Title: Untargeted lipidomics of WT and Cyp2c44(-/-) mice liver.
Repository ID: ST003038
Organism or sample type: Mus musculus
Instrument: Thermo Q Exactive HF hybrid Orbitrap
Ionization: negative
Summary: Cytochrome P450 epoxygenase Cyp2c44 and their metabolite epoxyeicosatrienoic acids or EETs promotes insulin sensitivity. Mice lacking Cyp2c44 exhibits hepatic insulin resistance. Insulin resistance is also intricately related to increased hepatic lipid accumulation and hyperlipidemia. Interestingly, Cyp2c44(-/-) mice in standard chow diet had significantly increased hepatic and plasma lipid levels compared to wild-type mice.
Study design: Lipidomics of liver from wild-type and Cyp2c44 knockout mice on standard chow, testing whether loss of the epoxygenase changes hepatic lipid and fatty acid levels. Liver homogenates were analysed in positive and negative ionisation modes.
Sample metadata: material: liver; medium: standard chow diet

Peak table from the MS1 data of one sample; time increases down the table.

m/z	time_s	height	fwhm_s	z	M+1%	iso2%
311.2237	470	5.4e5	11	1	23	-
829.4877	470	4.8e5	4	-	-	-
648.4486	470	4.5e5	4	-	-	-
850.5229	470	3.9e5	4	1	57	-
810.5326	470	2.7e5	3	-	-	-
730.5028	470	2.2e5	10	-	-	-
523.3642	470	2.1e5	4	-	-	-
557.4580	470	2.0e5	16	1	37	-
931.5347	470	1.7e5	4	-	-	-
817.5042	471	1.4e6	5	1	63	-
563.5045	471	9.5e5	13	1	40	-
797.5191	471	7.2e5	7	-	-	-
638.4400	471	6.1e5	6	-	-	-
523.4736	471	5.9e5	6	1	38	-
630.4769	471	4.0e5	7	1	45	-
636.4605	471	3.0e5	5	1	61	-
660.4236	471	2.1e5	5	-	-	-
612.4667	471	1.8e5	6	-	-	-
964.6498	471	1.6e5	5	-	-	-
577.4501	472	7.8e5	8	1	17	-
864.5409	472	7.0e5	7	1	48	-
581.5149	472	5.7e5	7	1	36	-
840.5419	472	5.3e5	4	1	47	-
887.5061	472	5.3e5	5	-	-	-
633.4073	472	4.7e5	5	-	-	-
411.3849	472	4.3e5	8	-	-	-
204.8806	472	3.7e5	5	-	-	-
890.5143	472	1.6e5	14	-	-	-
571.0445	472	1.6e5	6	-	-	-
577.8878	472	1.6e5	6	-	-	-
200.1195	472	1.3e5	25	-	-	-
804.4829	473	9.0e5	5	1	76	-
860.5462	473	7.7e5	5	1	46	-
215.0101	473	5.8e5	98	1	14	-
610.4457	473	5.6e5	5	1	34	-
1146.8741	473	5.2e5	5	-	-	-
607.3923	473	5.1e5	6	1	40	35
634.4105	473	3.2e5	7	1	63	-
852.4807	473	2.3e5	5	1	77	-
589.5207	473	1.8e5	5	-	-	-
